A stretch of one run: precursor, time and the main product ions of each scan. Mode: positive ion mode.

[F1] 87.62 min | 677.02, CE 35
# ++, 10-40%
616.62, 602.75, 469.56, 647.27, 557.37, 477.59, 353.47, 271.25, 446.14, 649.58, 423.52, 311.30, 549.24, 517.55
# +++, above 40% of base peak
657.99, 659.28, 641.09, 471.36, 619.36, 532.65, 617.50, 425.11

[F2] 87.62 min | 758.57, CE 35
# ++, 10-40%
699.62, 715.60, 586.89, 286.79, 750.07, 579.08, 617.36, 691.93, 313.29, 281.17, 718.41, 597.53, 639.69, 545.25, 443.10, 479.70, 213.03, 687.06, 502.68
# +++, above 40% of base peak
741.38, 713.30, 723.59

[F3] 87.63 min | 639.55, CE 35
# +, below 10%
391.07, 397.19, 505.19, 393.30, 590.19, 381.19, 407.65, 489.42, 609.92, 437.05, 533.43
# ++, 10-40%
611.62, 371.33, 387.26, 581.49, 369.40, 579.22, 523.13, 339.39
# +++, above 40% of base peak
621.41, 389.13, 406.92

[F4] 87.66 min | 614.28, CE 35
# ++, 10-40%
305.31, 526.15, 525.36, 554.52, 463.27, 572.30, 511.59, 365.06, 308.06, 466.51, 546.44, 481.25, 483.18, 585.69, 595.24, 253.10, 421.27, 309.07, 424.90
# +++, above 40% of base peak
596.34, 567.70, 597.32

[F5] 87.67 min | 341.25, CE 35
# +, below 10%
307.15, 122.88, 324.27, 301.23
# +++, above 40% of base peak
325.24

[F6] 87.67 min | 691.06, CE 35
# ++, 10-40%
561.08, 435.84, 271.04, 435.19, 542.17, 296.27, 633.56, 424.89, 406.45, 377.60, 400.16, 294.89, 351.14, 434.40, 387.18, 483.32, 543.29
# +++, above 40% of base peak
672.29, 655.41, 690.85, 637.06, 673.16

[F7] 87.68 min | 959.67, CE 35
# ++, 10-40%
771.43, 901.60, 959.78, 527.03, 692.41, 895.46, 827.45, 679.44, 699.02, 773.44, 912.82, 800.68, 819.52, 814.07
# +++, above 40% of base peak
829.36, 607.14, 824.04, 672.26, 471.31, 327.41, 375.15, 791.03

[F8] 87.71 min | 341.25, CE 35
# +, below 10%
307.33, 301.25
# +++, above 40% of base peak
325.28

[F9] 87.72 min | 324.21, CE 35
# +, below 10%
212.08
# +++, above 40% of base peak
268.12

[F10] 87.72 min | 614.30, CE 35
# ++, 10-40%
578.60, 564.65, 572.38, 333.29, 425.32, 554.06, 583.41, 381.38, 555.26, 547.57, 541.45, 189.32, 590.84, 551.20, 391.55, 442.29, 433.28, 312.52, 566.16
# +++, above 40% of base peak
596.41, 597.31, 567.69

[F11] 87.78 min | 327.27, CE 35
# +, below 10%
250.08, 228.21, 297.14, 214.06, 130.00, 292.27, 311.09
# ++, 10-40%
282.29
# +++, above 40% of base peak
310.24

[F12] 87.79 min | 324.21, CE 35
# +++, above 40% of base peak
268.16

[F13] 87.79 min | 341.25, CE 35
# +, below 10%
307.24, 301.19
# +++, above 40% of base peak
325.18

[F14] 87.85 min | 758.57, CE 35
# ++, 10-40%
692.09, 658.24, 638.01, 444.90
# +++, above 40% of base peak
329.03, 740.72, 661.51, 671.86, 580.61, 548.25, 695.73, 722.18, 723.67, 308.45, 566.74, 485.07, 628.33, 249.42, 711.83, 273.24, 285.34, 456.34

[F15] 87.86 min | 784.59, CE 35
# ++, 10-40%
456.55, 571.61, 717.47, 654.32, 433.59, 363.42, 477.25, 381.29, 445.35, 730.23, 706.44, 605.57, 609.57, 434.23, 371.14, 359.39, 324.34, 346.18
# +++, above 40% of base peak
766.14, 752.34, 684.37, 306.02

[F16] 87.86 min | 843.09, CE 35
# ++, 10-40%
465.62, 796.58, 754.92, 680.45, 325.18, 489.44, 319.58, 589.83, 783.40, 763.10, 640.23, 419.54, 307.02, 441.64, 521.23, 338.44
# +++, above 40% of base peak
824.37, 809.58, 807.37, 819.86, 615.23, 709.09

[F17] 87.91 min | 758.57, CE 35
# ++, 10-40%
341.16, 575.07, 684.38, 731.26, 490.61, 712.65, 667.50, 498.12, 705.64, 233.26, 744.09, 722.93, 570.45, 670.52
# +++, above 40% of base peak
741.11, 740.31, 714.87, 503.13, 549.19, 711.85, 758.25, 648.39

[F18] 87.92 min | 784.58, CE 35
# ++, 10-40%
541.90, 600.50, 502.50, 748.95, 682.78, 504.70, 452.36, 667.64, 354.65, 736.71, 403.36, 445.35, 695.56, 726.68, 325.54, 748.14, 725.56, 543.75, 711.97, 699.95
# +++, above 40% of base peak
766.72, 518.41

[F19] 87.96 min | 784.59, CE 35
# ++, 10-40%
496.26, 533.89, 362.92, 648.43, 559.50, 393.55, 228.04, 434.68
# +++, above 40% of base peak
680.58, 766.46, 565.88, 340.61, 781.77, 504.71, 644.43, 743.28, 365.47, 497.20, 579.34, 609.01, 652.59, 520.36

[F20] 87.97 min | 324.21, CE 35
# +, below 10%
212.03
# +++, above 40% of base peak
268.14

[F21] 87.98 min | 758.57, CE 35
# ++, 10-40%
643.09, 749.91, 325.22, 236.90, 629.03, 359.14, 697.45, 712.78, 385.04, 441.60, 322.29, 675.53, 568.40, 596.99, 727.30, 538.96, 659.95, 725.31, 645.34, 699.54
# +++, above 40% of base peak
741.24, 742.54

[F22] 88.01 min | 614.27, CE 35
# ++, 10-40%
425.55, 524.60, 539.95, 314.95, 455.25, 250.99, 510.29, 325.10, 581.60, 529.21, 432.19, 572.67, 276.36, 326.59, 614.03, 456.30, 339.51, 597.33
# +++, above 40% of base peak
595.42, 596.33, 526.55, 566.11

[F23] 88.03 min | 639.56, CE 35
# ++, 10-40%
406.58, 622.61, 387.21, 611.49, 371.46, 361.28, 603.40, 586.45, 579.43, 319.26, 507.58, 369.29, 325.36, 433.05, 477.17, 547.22, 540.91, 377.12, 212.22
# +++, above 40% of base peak
389.31, 621.53, 407.25

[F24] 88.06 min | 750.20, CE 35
# ++, 10-40%
505.42, 516.60, 454.54, 678.64, 545.58, 632.56, 459.60, 280.80, 719.62, 645.54, 662.31, 689.58, 265.20
# +++, above 40% of base peak
731.51, 732.33, 661.52, 429.32, 366.31, 573.45, 717.66, 413.00, 750.05

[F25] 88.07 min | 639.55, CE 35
# +, below 10%
593.42, 373.26, 611.40, 579.44, 251.02, 339.05, 433.24, 607.58, 509.09, 447.77, 598.20, 429.71, 411.62, 565.31, 309.26, 407.06
# ++, 10-40%
387.23, 369.29, 332.71, 353.76
# +++, above 40% of base peak
621.42, 389.22

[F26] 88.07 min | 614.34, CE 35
# ++, 10-40%
568.76, 572.83, 323.08, 361.31, 305.50, 490.70, 473.35, 595.69, 239.26, 479.06, 486.75, 392.42, 399.07, 418.22, 512.47, 426.51
# +++, above 40% of base peak
596.33, 597.32, 582.04, 525.45, 551.47, 454.79

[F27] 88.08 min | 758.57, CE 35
# ++, 10-40%
730.34, 713.63, 306.62, 725.61, 293.41, 419.49, 568.48, 467.41
# +++, above 40% of base peak
758.39, 741.94, 511.67, 655.46, 543.20, 668.66, 497.13, 677.63, 447.31, 409.51, 238.09, 450.30, 339.54, 715.67

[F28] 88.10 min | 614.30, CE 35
# ++, 10-40%
425.27, 579.53, 496.63, 439.23, 531.35, 345.24, 270.11, 479.30, 567.36, 573.09, 523.29, 508.26, 510.91, 547.15, 539.50, 513.36
# +++, above 40% of base peak
596.99, 568.26, 237.19, 595.84, 581.53, 467.21

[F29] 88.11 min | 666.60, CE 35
# ++, 10-40%
568.28, 434.43, 592.38, 479.36, 374.07, 380.28, 372.47, 519.16, 606.35, 563.14, 617.22, 576.49, 435.26, 621.58, 351.37, 536.35, 250.91, 599.58, 543.53
# +++, above 40% of base peak
648.27, 649.49, 620.08

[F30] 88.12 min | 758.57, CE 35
# ++, 10-40%
701.47, 496.67, 495.51, 541.54, 271.13, 478.51, 463.35, 443.14, 429.34, 345.36, 502.30, 254.12, 686.64, 522.44, 375.03, 415.10, 609.05, 307.49, 627.44
# +++, above 40% of base peak
741.64, 357.74, 257.17

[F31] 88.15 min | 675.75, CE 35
# ++, 10-40%
257.11, 658.66, 615.54, 513.28, 629.31, 441.30, 597.53, 454.84, 255.10, 519.64, 351.29, 317.89, 367.05, 613.35, 387.30, 449.34, 495.47, 385.07
# +++, above 40% of base peak
657.68, 585.15, 601.32, 593.49

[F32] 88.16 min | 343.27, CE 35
# +, below 10%
307.25, 255.14
# +++, above 40% of base peak
325.23

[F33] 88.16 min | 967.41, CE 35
# ++, 10-40%
922.42, 455.08, 700.11, 862.37, 407.54, 674.36, 623.46
# +++, above 40% of base peak
948.46, 950.69, 850.60, 610.01, 796.77, 357.23, 611.90, 288.17, 337.17, 367.21, 371.16, 445.26, 451.42, 779.12, 880.46

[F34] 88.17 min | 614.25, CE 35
# ++, 10-40%
577.59, 572.34, 579.22, 567.33, 518.66, 520.01, 525.15, 383.20, 381.17, 582.75, 568.14, 328.13, 212.76, 219.35, 597.40, 578.29, 473.51, 329.27, 307.09
# +++, above 40% of base peak
596.62, 595.52, 556.42

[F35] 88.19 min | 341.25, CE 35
# +, below 10%
324.67, 307.30, 301.18, 247.32
# +++, above 40% of base peak
325.28

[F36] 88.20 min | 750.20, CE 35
# ++, 10-40%
411.26, 692.37, 290.12, 406.34, 686.29, 591.67, 527.44, 368.98, 427.28, 631.62, 732.57, 661.52, 319.40, 353.57
# +++, above 40% of base peak
675.52, 270.11, 507.84, 359.00, 731.37, 679.68, 523.07, 469.39

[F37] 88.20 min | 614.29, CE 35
# ++, 10-40%
597.24, 363.44, 595.27, 509.45, 579.02, 539.77, 572.49, 292.26, 560.26, 354.51, 467.59, 351.37, 488.85, 197.15, 583.01, 553.51, 524.53, 483.47
# +++, above 40% of base peak
567.72, 596.27, 567.10, 573.20

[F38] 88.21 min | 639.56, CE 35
# ++, 10-40%
371.39, 369.40, 611.49, 551.47, 579.29, 581.25, 395.21, 565.56, 509.48, 350.95, 467.51, 491.26, 363.47, 602.92, 430.09, 404.71
# +++, above 40% of base peak
621.44, 389.40, 406.71, 622.32, 387.19, 607.49

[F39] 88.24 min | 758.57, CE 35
# ++, 10-40%
656.46, 507.63, 522.16, 592.22, 462.30, 492.73, 726.23, 691.31, 722.48, 646.33, 442.83, 418.97, 705.00, 254.89, 283.25, 421.22, 666.16, 270.89
# +++, above 40% of base peak
740.12, 698.47, 741.10, 716.79

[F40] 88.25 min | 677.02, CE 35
# ++, 10-40%
463.80, 547.37, 295.15, 384.07, 373.63, 235.13, 501.18, 531.00, 647.43, 301.43, 309.31, 265.36, 353.54, 341.27
# +++, above 40% of base peak
658.62, 659.26, 660.12, 630.94, 533.87, 633.67, 529.08, 332.47

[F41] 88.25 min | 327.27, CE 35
# +, below 10%
282.27, 250.30, 213.13, 128.99, 228.24, 292.29, 227.58, 234.10, 230.17
# +++, above 40% of base peak
310.20

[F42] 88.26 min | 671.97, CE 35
# +, below 10%
635.89, 505.38, 617.84, 641.48, 368.58, 671.65, 567.23, 543.15, 407.60, 459.95, 420.90, 573.31
# ++, 10-40%
598.38, 541.30, 400.27, 654.37, 626.58, 409.12, 423.14, 375.34, 622.39
# +++, above 40% of base peak
653.39

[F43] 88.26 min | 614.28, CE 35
# ++, 10-40%
573.49, 442.45, 579.32, 427.32, 493.18, 465.39, 570.91, 257.23, 281.48, 369.30, 372.95, 479.50, 583.54, 597.54, 503.34, 555.17, 232.33, 188.99
# +++, above 40% of base peak
595.93, 578.02, 567.97, 509.47

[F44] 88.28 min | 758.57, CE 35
# ++, 10-40%
499.49, 678.20, 657.49, 749.66, 624.38, 404.61, 552.71, 303.84
# +++, above 40% of base peak
721.91, 740.39, 502.38, 686.29, 628.68, 331.36, 271.20, 683.38, 758.82, 689.11, 702.95, 363.25, 250.24, 307.86

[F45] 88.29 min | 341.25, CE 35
# +, below 10%
307.28, 301.18, 108.98, 247.11
# +++, above 40% of base peak
325.27

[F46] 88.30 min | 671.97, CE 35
# ++, 10-40%
467.30, 597.69, 613.87, 625.38, 265.11, 614.97, 309.20, 457.61, 335.19, 375.26, 503.56, 481.36, 587.35, 595.49, 447.65, 635.51, 538.21, 671.79, 605.42, 611.67, 393.43
# +++, above 40% of base peak
653.61

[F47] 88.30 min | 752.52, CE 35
# +, below 10%
623.19, 633.73, 752.89, 378.43, 535.47, 647.43, 603.68, 472.29, 684.51, 265.32, 601.43, 408.86, 699.04, 562.01, 691.13, 376.59
# ++, 10-40%
277.24
# +++, above 40% of base peak
735.33

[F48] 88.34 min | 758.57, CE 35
# ++, 10-40%
495.04
# +++, above 40% of base peak
419.20, 736.89, 496.33, 739.72, 507.46, 592.57, 610.19, 740.71, 331.20, 281.52, 586.34, 565.64, 315.29, 287.39, 264.99, 669.69, 639.29, 656.42, 412.53, 758.80, 646.68

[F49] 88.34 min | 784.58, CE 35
# ++, 10-40%
509.19, 308.43, 729.78, 478.63, 558.21, 574.55, 690.32, 266.17, 555.47, 516.60, 372.37, 608.75, 686.79, 319.31, 749.71, 519.52
# +++, above 40% of base peak
766.44, 723.84, 726.06, 537.53, 477.71, 222.23

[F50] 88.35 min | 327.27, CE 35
# +, below 10%
282.38, 214.05, 250.22, 216.06, 234.00, 292.19, 311.22, 228.21, 227.12, 297.34, 128.92
# +++, above 40% of base peak
310.14

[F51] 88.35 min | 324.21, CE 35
# +, below 10%
212.15
# +++, above 40% of base peak
268.12

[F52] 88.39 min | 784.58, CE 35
# ++, 10-40%
469.01, 500.53, 766.61, 473.57, 656.18, 519.47, 684.13, 336.21, 755.76, 598.31, 552.62, 430.16, 627.22
# +++, above 40% of base peak
696.41, 784.31, 579.94, 671.19, 502.54, 694.17, 682.34, 721.40, 738.91

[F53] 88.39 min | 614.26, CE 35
# ++, 10-40%
235.18, 578.60, 397.26, 581.90, 194.91, 383.69, 328.94, 553.42, 497.42, 547.68, 364.20
# +++, above 40% of base peak
595.54, 596.43, 567.67, 360.58, 568.70, 509.66, 565.34, 549.36, 597.31, 577.49, 572.45

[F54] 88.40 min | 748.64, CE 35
# ++, 10-40%
702.50, 487.29, 662.55, 392.69, 423.08, 712.63, 257.30, 700.83, 223.21, 633.51, 559.46, 388.81, 307.15, 508.05, 586.11, 501.30, 667.49, 523.40, 443.25, 727.75, 461.26
# +++, above 40% of base peak
730.44

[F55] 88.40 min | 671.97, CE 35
# +, below 10%
614.48, 387.93, 523.42, 639.49, 335.30, 250.09, 586.51, 663.12, 443.30
# ++, 10-40%
315.28, 654.52, 449.37, 373.01, 611.61, 612.33, 337.18, 655.43, 513.24, 251.09, 425.55, 637.69
# +++, above 40% of base peak
653.52

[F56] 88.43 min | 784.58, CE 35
# ++, 10-40%
641.44, 523.38, 410.12, 731.10, 742.75, 365.26, 531.97, 266.91, 737.82, 475.52
# +++, above 40% of base peak
548.58, 625.78, 651.98, 767.42, 727.67, 694.73, 717.09, 724.51, 594.58, 765.69, 749.41, 235.20

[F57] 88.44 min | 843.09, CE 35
# ++, 10-40%
783.75, 619.43, 566.02, 525.41, 277.21, 755.08, 757.21, 441.28, 695.14, 403.28, 796.53, 573.25, 728.58
# +++, above 40% of base peak
779.50, 461.25, 818.98, 434.53, 825.25, 685.62, 581.59, 369.33, 577.30

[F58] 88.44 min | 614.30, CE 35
# ++, 10-40%
569.48, 233.97, 284.29, 582.70, 271.04, 408.12, 555.25, 293.17, 376.88, 337.91, 553.98, 427.68, 397.06, 524.44, 552.89, 377.66
# +++, above 40% of base peak
595.58, 568.23, 596.56, 561.52, 509.56, 567.56

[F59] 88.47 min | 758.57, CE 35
# ++, 10-40%
688.56, 541.33, 263.20, 608.42, 639.19, 479.47, 722.95, 612.01, 741.82, 439.28, 677.32, 505.14, 709.83, 700.28
# +++, above 40% of base peak
741.14, 698.98, 749.79, 365.15, 592.48, 758.57, 527.20, 391.39

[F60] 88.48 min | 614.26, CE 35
# ++, 10-40%
567.44, 573.07, 211.12, 571.90, 565.22, 497.78, 580.82, 573.88, 553.48, 569.55, 271.03, 555.27, 591.18, 483.75, 427.21, 547.31, 495.63, 556.73
# +++, above 40% of base peak
596.67, 595.35, 568.72, 507.77

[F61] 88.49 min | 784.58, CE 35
# ++, 10-40%
565.35, 349.39, 723.67, 667.40, 605.29, 539.70, 725.35, 491.56, 671.35, 387.37, 457.50, 407.39, 665.53, 669.47, 513.19, 504.48, 435.17
# +++, above 40% of base peak
767.27, 293.69, 397.34, 682.22, 449.33

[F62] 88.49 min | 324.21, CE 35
# +++, above 40% of base peak
268.11

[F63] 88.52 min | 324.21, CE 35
# +++, above 40% of base peak
268.20

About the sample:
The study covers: Daucus carota, Capsicum annuum, Malus pumila, Brassica oleracea var. italica
MS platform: LTQ-FT (Thermo Fisher Scientific)
Run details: organism: Vitis sp.; isolate: KDRI2022_SE62_KP007; tissue: flesh of fruit
Title: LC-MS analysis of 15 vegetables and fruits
